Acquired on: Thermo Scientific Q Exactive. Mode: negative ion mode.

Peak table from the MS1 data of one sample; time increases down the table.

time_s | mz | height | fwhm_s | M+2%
169 | 269.212 | 1.4e5 | 6 | -
169 | 279.123 | 8.9e5 | 4 | -
169 | 227.201 | 7.5e5 | 8 | -
169 | 265.074 | 6.7e5 | 32 | -
169 | 493.122 | 5.1e5 | 4 | -
169 | 743.472 | 3.8e5 | 2 | -
169 | 568.172 | 2.7e5 | 3 | 96
169 | 85.029 | 2.6e5 | 11 | -
169 | 298.046 | 2.3e5 | 2 | -
169 | 215.015 | 2.1e5 | 11 | -
169 | 157.050 | 1.6e5 | 22 | -
169 | 657.509 | 1.4e5 | 3 | -
169 | 365.196 | 1.4e5 | 2 | -
169 | 335.222 | 1.3e5 | 11 | -
169 | 361.479 | 1.3e5 | 2 | -
169 | 269.933 | 1.2e5 | 4 | -
170 | 461.347 | 4.0e5 | 5 | -
170 | 118.030 | 1.3e5 | 8 | -
170 | 459.201 | 2.1e5 | 5 | -
170 | 116.050 | 1.9e5 | 5 | -
170 | 472.885 | 1.6e5 | 4 | -
170 | 139.076 | 1.6e5 | 7 | -
170 | 359.207 | 1.5e5 | 5 | -
170 | 198.113 | 1.3e5 | 4 | -
170 | 194.905 | 1.3e5 | 3 | -
170 | 549.079 | 1.3e5 | 3 | -
170 | 197.118 | 1.1e5 | 4 | -
170 | 313.119 | 8.0e5 | 6 | -
170 | 467.155 | 6.8e5 | 11 | -
170 | 267.090 | 4.7e5 | 24 | -
170 | 175.024 | 3.1e5 | 6 | -
170 | 428.338 | 2.6e5 | 7 | -
170 | 547.081 | 1.9e5 | 3 | -
170 | 252.884 | 1.7e5 | 2 | -
170 | 283.155 | 1.7e5 | 9 | -
170 | 299.259 | 1.7e5 | 6 | -
170 | 280.127 | 1.5e5 | 4 | -
170 | 473.548 | 1.5e5 | 3 | -
170 | 409.272 | 1.3e5 | 5 | -
170 | 254.882 | 1.3e5 | 4 | -
170 | 472.894 | 1.1e5 | 4 | -
170 | 631.492 | 1.1e5 | 3 | -
170 | 493.282 | 1.1e5 | 3 | -
171 | 403.269 | 4.7e5 | 5 | -
171 | 478.226 | 3.5e5 | 5 | -
171 | 333.228 | 3.1e5 | 6 | -
171 | 453.221 | 3.0e5 | 3 | -
171 | 467.103 | 2.9e5 | 4 | -
171 | 465.104 | 2.9e5 | 3 | -
171 | 335.150 | 2.4e5 | 3 | -
171 | 199.134 | 1.8e5 | 6 | -
171 | 655.551 | 1.7e5 | 9 | -
171 | 165.055 | 1.5e5 | 6 | -
171 | 455.316 | 1.4e5 | 3 | -
171 | 228.205 | 1.2e5 | 2 | -
171 | 476.191 | 1.2e5 | 2 | -
171 | 352.212 | 1.2e5 | 8 | -
171 | 429.285 | 1.1e5 | 2 | -
171 | 533.217 | 4.0e5 | 4 | -
171 | 455.220 | 2.8e5 | 3 | -
171 | 190.007 | 2.7e5 | 5 | -
171 | 169.087 | 2.0e5 | 9 | -
171 | 239.129 | 2.0e5 | 5 | -
171 | 462.351 | 1.4e5 | 2 | -
171 | 191.107 | 1.3e5 | 8 | -
171 | 184.025 | 1.3e5 | 9 | -
171 | 421.155 | 1.2e5 | 2 | -
171 | 271.931 | 1.1e5 | 3 | -
171 | 242.122 | 1.1e5 | 11 | -
171 | 492.279 | 2.7e5 | 3 | -
171 | 209.118 | 1.5e5 | 7 | -
171 | 327.181 | 1.5e5 | 9 | -
171 | 486.231 | 1.3e5 | 6 | -
172 | 264.625 | 2.0e5 | 4 | -
172 | 215.165 | 1.4e5 | 5 | -
172 | 132.045 | 1.3e5 | 5 | -
172 | 505.187 | 1.1e5 | 5 | -
172 | 162.056 | 3.4e5 | 4 | -
172 | 448.216 | 3.2e5 | 6 | -
172 | 140.919 | 3.1e5 | 7 | -
172 | 174.059 | 2.6e5 | 6 | -
172 | 227.129 | 2.4e5 | 4 | -
172 | 385.178 | 1.2e5 | 4 | -
172 | 119.976 | 1.1e5 | 3 | -
172 | 436.141 | 4.9e5 | 5 | -
172 | 464.247 | 3.3e5 | 9 | -
172 | 307.264 | 2.2e5 | 13 | -
172 | 136.040 | 2.2e5 | 6 | -
172 | 430.354 | 1.6e5 | 3 | -
172 | 373.297 | 1.5e5 | 4 | -
172 | 448.174 | 1.4e5 | 5 | -
172 | 264.073 | 1.4e5 | 5 | -
172 | 173.118 | 1.3e5 | 5 | -
172 | 127.040 | 1.2e5 | 33 | -
172 | 503.338 | 1.2e5 | 6 | -
173 | 373.045 | 6.9e5 | 6 | -
173 | 313.238 | 6.5e5 | 6 | -
173 | 460.216 | 6.0e5 | 7 | -
173 | 490.263 | 5.1e5 | 8 | -
173 | 255.009 | 4.1e5 | 5 | -
173 | 180.842 | 3.0e5 | 6 | -
173 | 100.004 | 2.9e5 | 6 | -
173 | 923.503 | 2.8e5 | 7 | -
173 | 159.064 | 2.5e5 | 10 | -
173 | 178.844 | 2.4e5 | 7 | -
173 | 185.118 | 2.2e5 | 6 | -
173 | 462.232 | 3.9e5 | 8 | -
173 | 331.191 | 2.8e5 | 6 | -
173 | 325.202 | 1.1e5 | 6 | -
173 | 157.087 | 1.8e5 | 7 | -
173 | 113.061 | 1.8e5 | 5 | -
173 | 270.207 | 1.8e5 | 5 | -
173 | 437.144 | 1.5e5 | 5 | -
173 | 277.217 | 1.3e5 | 10 | -
173 | 113.024 | 1.2e5 | 11 | -
173 | 462.196 | 1.2e5 | 6 | -
173 | 149.009 | 4.5e5 | 4 | -
173 | 221.104 | 1.5e5 | 9 | -
173 | 95.980 | 1.5e5 | 5 | -
173 | 466.263 | 1.2e5 | 8 | -
174 | 135.045 | 3.8e5 | 10 | -
174 | 514.658 | 3.6e5 | 4 | -
174 | 166.040 | 3.4e5 | 4 | -
174 | 142.917 | 3.2e5 | 6 | -
174 | 704.295 | 2.1e5 | 4 | -
174 | 241.108 | 1.6e5 | 7 | -
174 | 314.242 | 1.5e5 | 6 | -
174 | 193.123 | 1.3e5 | 10 | -
174 | 116.080 | 1.8e5 | 6 | -
174 | 361.223 | 1.8e5 | 7 | -
174 | 211.097 | 1.7e5 | 6 | -
174 | 226.061 | 1.6e5 | 4 | -
174 | 281.139 | 1.4e5 | 12 | -
174 | 203.092 | 1.3e5 | 6 | -
174 | 199.097 | 1.2e5 | 13 | -
174 | 157.040 | 1.2e5 | 4 | -
174 | 112.985 | 1.2e5 | 8 | -
174 | 171.102 | 5.7e5 | 8 | -
174 | 151.040 | 2.8e5 | 11 | -
174 | 405.286 | 2.5e5 | 4 | -
174 | 167.037 | 2.2e5 | 4 | -
174 | 166.044 | 1.6e5 | 4 | -
174 | 185.082 | 1.4e5 | 17 | -
174 | 183.102 | 1.3e5 | 13 | -
174 | 431.337 | 1.2e5 | 5 | -
174 | 410.962 | 1.1e5 | 3 | -
175 | 491.358 | 9.5e5 | 5 | -
175 | 461.249 | 8.3e5 | 7 | -
175 | 333.207 | 4.1e5 | 6 | -
175 | 514.666 | 2.7e5 | 2 | -
175 | 681.377 | 2.3e5 | 6 | -
175 | 169.050 | 1.1e5 | 5 | -
175 | 76.970 | 2.4e5 | 10 | -
175 | 513.899 | 2.4e5 | 3 | -
175 | 574.268 | 2.1e5 | 5 | -
175 | 317.175 | 1.8e5 | 7 | -
175 | 491.266 | 1.6e5 | 8 | -
175 | 270.617 | 3.5e5 | 6 | -
175 | 209.045 | 3.4e5 | 4 | -
175 | 297.170 | 1.8e5 | 14 | -
175 | 347.207 | 1.6e5 | 8 | -
176 | 271.625 | 3.8e5 | 10 | -
176 | 241.039 | 3.7e5 | 3 | -
176 | 514.646 | 2.3e5 | 3 | -
176 | 287.150 | 1.4e5 | 6 | -
176 | 461.311 | 1.1e5 | 6 | -
176 | 147.066 | 4.8e5 | 18 | -
176 | 260.104 | 3.5e5 | 5 | -
176 | 99.045 | 1.5e5 | 14 | -
176 | 357.061 | 1.2e5 | 5 | -
176 | 479.374 | 4.8e5 | 4 | -
176 | 421.155 | 1.2e5 | 4 | -
176 | 391.197 | 1.2e5 | 7 | -
177 | 206.082 | 2.4e5 | 6 | -
177 | 436.216 | 3.0e5 | 5 | -
177 | 311.223 | 2.1e5 | 7 | -
177 | 365.015 | 1.6e5 | 3 | -
177 | 440.247 | 1.2e5 | 4 | -
177 | 440.286 | 1.9e5 | 4 | -
177 | 504.242 | 1.7e5 | 5 | -
177 | 461.181 | 1.7e5 | 4 | -
177 | 277.015 | 1.3e5 | 4 | -
178 | 136.891 | 6.9e5 | 4 | -
178 | 412.216 | 6.5e5 | 5 | -
178 | 408.185 | 3.9e5 | 4 | -
178 | 135.894 | 2.8e5 | 3 | -
178 | 441.279 | 2.7e5 | 4 | -
178 | 339.145 | 2.0e5 | 5 | -
178 | 467.314 | 1.5e5 | 4 | -
178 | 434.200 | 1.5e5 | 5 | -
178 | 857.517 | 1.4e5 | 4 | -
178 | 414.232 | 1.4e5 | 4 | -
178 | 132.900 | 1.3e5 | 3 | -
178 | 439.283 | 8.2e5 | 4 | -
178 | 166.062 | 2.7e5 | 4 | -
178 | 194.057 | 2.7e5 | 3 | -
178 | 333.192 | 1.5e5 | 8 | -
179 | 353.013 | 3.5e5 | 3 | 46
179 | 384.185 | 2.3e5 | 4 | -
179 | 413.220 | 1.6e5 | 5 | -
179 | 228.044 | 1.5e5 | 3 | -
179 | 309.207 | 1.3e5 | 4 | -
179 | 150.056 | 1.1e5 | 6 | -
179 | 299.026 | 4.8e5 | 5 | -
179 | 160.043 | 1.2e5 | 8 | -
179 | 305.175 | 1.6e5 | 5 | -
179 | 200.050 | 1.5e5 | 12 | -
179 | 225.007 | 1.3e5 | 14 | -
179 | 427.169 | 5.3e5 | 6 | -
179 | 410.152 | 2.3e5 | 4 | -
179 | 502.166 | 1.5e5 | 6 | -
180 | 278.153 | 2.2e5 | 4 | -
180 | 331.176 | 2.0e5 | 6 | -
180 | 400.180 | 1.7e5 | 5 | -
180 | 231.123 | 1.5e5 | 6 | -
180 | 245.139 | 1.4e5 | 6 | -
180 | 374.175 | 1.3e5 | 5 | -
180 | 306.164 | 1.3e5 | 6 | -
180 | 315.145 | 1.3e5 | 7 | -
180 | 399.679 | 1.2e5 | 4 | -
180 | 317.160 | 5.3e5 | 7 | -
180 | 319.176 | 4.8e5 | 6 | -
180 | 451.213 | 4.4e5 | 4 | -
180 | 167.061 | 3.7e5 | 5 | -
180 | 174.056 | 3.4e5 | 5 | -
180 | 606.378 | 2.0e5 | 4 | -
180 | 271.191 | 1.9e5 | 4 | -
180 | 525.158 | 1.5e5 | 4 | -
180 | 474.147 | 1.4e5 | 5 | -
180 | 353.233 | 1.3e5 | 5 | -
180 | 325.202 | 1.3e5 | 6 | -
180 | 405.909 | 1.3e5 | 2 | -
180 | 601.880 | 1.2e5 | 2 | -
180 | 341.197 | 1.1e5 | 4 | -
180 | 403.234 | 1.1e5 | 7 | -
180 | 433.235 | 5.0e5 | 6 | -
180 | 620.335 | 4.5e5 | 6 | -
180 | 504.310 | 3.3e5 | 5 | -
180 | 525.664 | 3.1e5 | 5 | -
180 | 634.317 | 2.5e5 | 7 | -
180 | 652.383 | 2.2e5 | 5 | -
180 | 190.051 | 2.0e5 | 6 | -
180 | 514.673 | 1.9e5 | 4 | -
180 | 428.211 | 1.9e5 | 4 | -
180 | 662.279 | 1.8e5 | 6 | -
180 | 511.703 | 1.7e5 | 2 | -
180 | 283.191 | 1.6e5 | 5 | -
180 | 864.574 | 1.6e5 | 6 | -
180 | 596.392 | 1.6e5 | 4 | -
180 | 426.196 | 1.5e5 | 6 | -
180 | 229.144 | 1.5e5 | 6 | -
180 | 253.144 | 1.4e5 | 7 | -
180 | 326.158 | 1.4e5 | 3 | -
180 | 251.129 | 1.4e5 | 5 | -
180 | 572.292 | 1.4e5 | 4 | -
180 | 723.402 | 1.4e5 | 5 | -
180 | 502.294 | 1.2e5 | 2 | -
180 | 553.935 | 1.2e5 | 2 | -
180 | 684.404 | 1.1e5 | 2 | -
180 | 436.245 | 1.1e5 | 7 | -
180 | 482.258 | 1.1e5 | 6 | -
180 | 353.137 | 1.1e5 | 4 | -
181 | 544.268 | 8.2e5 | 5 | -
181 | 568.362 | 7.8e5 | 4 | -
181 | 540.330 | 4.2e5 | 4 | -
181 | 605.366 | 3.7e5 | 4 | -
181 | 330.636 | 3.3e5 | 4 | -
181 | 181.077 | 3.2e5 | 6 | -
181 | 496.267 | 2.9e5 | 5 | -
181 | 331.142 | 2.7e5 | 4 | -
181 | 680.414 | 2.6e5 | 4 | -
181 | 645.304 | 2.5e5 | 4 | -
181 | 552.330 | 2.4e5 | 5 | -
181 | 513.665 | 2.2e5 | 5 | -
181 | 466.293 | 2.1e5 | 5 | -
181 | 618.341 | 2.1e5 | 4 | -
181 | 951.544 | 1.8e5 | 2 | -
181 | 440.162 | 1.7e5 | 4 | -
181 | 608.300 | 1.7e5 | 6 | -
181 | 429.165 | 1.7e5 | 5 | -
181 | 458.348 | 1.5e5 | 4 | -
181 | 594.341 | 1.5e5 | 2 | -
181 | 663.290 | 1.4e5 | 4 | -
181 | 751.433 | 1.3e5 | 4 | -
181 | 888.563 | 1.3e5 | 3 | -
181 | 695.370 | 1.2e5 | 4 | -
181 | 438.261 | 1.2e5 | 6 | -
181 | 636.387 | 1.2e5 | 2 | -
181 | 341.137 | 1.2e5 | 5 | -
181 | 474.261 | 1.1e5 | 2 | -
181 | 460.270 | 1.1e5 | 2 | -
181 | 604.323 | 9.5e5 | 4 | 16
181 | 478.294 | 9.1e5 | 5 | -
181 | 595.288 | 8.2e5 | 5 | -
181 | 305.160 | 7.3e5 | 6 | -
181 | 643.288 | 6.5e5 | 5 | -
181 | 462.286 | 5.8e5 | 6 | -
181 | 508.341 | 5.3e5 | 5 | -
181 | 457.236 | 4.5e5 | 6 | -
181 | 597.304 | 3.7e5 | 4 | -
181 | 628.325 | 2.6e5 | 4 | -
181 | 501.665 | 2.5e5 | 6 | -
181 | 524.657 | 2.4e5 | 7 | -
181 | 367.213 | 2.4e5 | 7 | -
181 | 243.160 | 2.2e5 | 3 | -
181 | 570.341 | 2.0e5 | 4 | -
181 | 588.331 | 2.0e5 | 4 | -
181 | 340.174 | 1.9e5 | 4 | -
181 | 933.532 | 1.9e5 | 5 | -
181 | 708.445 | 1.9e5 | 4 | -
181 | 437.267 | 1.9e5 | 4 | -
181 | 299.186 | 1.8e5 | 8 | -
181 | 171.056 | 1.6e5 | 8 | -
181 | 506.325 | 1.6e5 | 5 | -
181 | 554.767 | 1.5e5 | 2 | -
181 | 608.392 | 1.5e5 | 3 | -
181 | 598.372 | 1.4e5 | 3 | -
181 | 636.331 | 1.3e5 | 6 | -
181 | 617.273 | 1.3e5 | 4 | -
181 | 582.830 | 1.2e5 | 2 | -
181 | 638.367 | 1.2e5 | 4 | -
181 | 576.330 | 1.2e5 | 4 | -
181 | 385.223 | 1.2e5 | 6 | -
181 | 383.207 | 1.1e5 | 6 | -
181 | 315.181 | 1.1e5 | 6 | -
181 | 632.300 | 5.7e5 | 7 | -
181 | 528.309 | 5.5e5 | 5 | -
181 | 661.275 | 4.4e5 | 5 | -
181 | 571.288 | 4.3e5 | 4 | -
181 | 477.281 | 3.8e5 | 5 | -
181 | 498.263 | 3.7e5 | 8 | -
181 | 409.236 | 2.9e5 | 7 | -
181 | 697.356 | 2.8e5 | 4 | -
181 | 537.665 | 2.7e5 | 3 | -
181 | 901.498 | 2.5e5 | 5 | -
181 | 576.286 | 2.2e5 | 6 | -
181 | 481.235 | 2.0e5 | 6 | -
181 | 369.228 | 1.9e5 | 6 | -
181 | 534.305 | 1.8e5 | 5 | -
181 | 361.182 | 1.7e5 | 4 | -
181 | 453.132 | 1.4e5 | 6 | -
181 | 377.218 | 1.4e5 | 5 | -
181 | 606.284 | 1.3e5 | 5 | -
181 | 201.077 | 1.2e5 | 9 | -
182 | 544.317 | 3.1e5 | 6 | -
182 | 435.252 | 3.0e5 | 6 | -
182 | 228.160 | 2.7e5 | 5 | -
182 | 277.144 | 1.9e5 | 5 | -
182 | 527.298 | 1.8e5 | 5 | -
182 | 681.355 | 1.4e5 | 5 | -
182 | 570.282 | 1.1e5 | 3 | -
182 | 257.176 | 8.0e5 | 5 | -
182 | 929.528 | 2.1e5 | 6 | -
182 | 463.290 | 1.7e5 | 5 | -
182 | 405.899 | 1.7e5 | 4 | -
182 | 485.091 | 1.6e5 | 6 | -
182 | 526.166 | 1.5e5 | 5 | -
182 | 508.248 | 1.5e5 | 6 | -
182 | 273.171 | 1.4e5 | 5 | -
182 | 468.217 | 1.3e5 | 5 | -
182 | 295.155 | 1.3e5 | 9 | -
182 | 172.098 | 5.2e5 | 7 | -
182 | 552.308 | 1.5e5 | 5 | -
182 | 215.092 | 1.1e5 | 18 | -
183 | 949.494 | 1.5e5 | 4 | -
183 | 505.313 | 1.1e5 | 3 | -
183 | 533.302 | 9.5e5 | 6 | -
183 | 178.051 | 3.8e5 | 8 | -
183 | 307.112 | 2.3e5 | 7 | -
183 | 158.082 | 1.7e5 | 6 | -
183 | 224.165 | 1.5e5 | 11 | -
183 | 546.314 | 1.4e5 | 5 | -
183 | 205.070 | 1.3e5 | 7 | -
183 | 656.370 | 1.2e5 | 7 | -
183 | 231.077 | 1.6e5 | 10 | -
183 | 405.913 | 1.3e5 | 2 | -
183 | 684.402 | 1.2e5 | 3 | -
183 | 488.091 | 1.1e5 | 5 | -
183 | 173.043 | 2.9e5 | 8 | -
183 | 99.009 | 2.7e5 | 5 | -
183 | 398.104 | 1.8e5 | 9 | -
183 | 108.996 | 1.4e5 | 8 | -
184 | 204.066 | 8.8e5 | 9 | -
184 | 335.171 | 2.1e5 | 7 | -
184 | 131.035 | 1.5e5 | 25 | -
184 | 242.103 | 1.3e5 | 7 | -
184 | 406.430 | 2.1e5 | 7 | -
184 | 405.907 | 2.2e5 | 9 | -
184 | 143.071 | 1.5e5 | 48 | -
184 | 166.018 | 1.3e5 | 20 | -
185 | 258.055 | 7.2e5 | 19 | -
185 | 303.145 | 2.5e5 | 11 | -
185 | 345.087 | 2.5e5 | 10 | -
185 | 98.967 | 2.0e5 | 35 | -
185 | 309.043 | 2.0e5 | 7 | -
185 | 554.257 | 1.2e5 | 3 | -
185 | 515.102 | 4.6e5 | 6 | -
185 | 294.032 | 3.3e5 | 10 | -
185 | 140.035 | 1.9e5 | 23 | -
185 | 338.012 | 1.3e5 | 8 | -
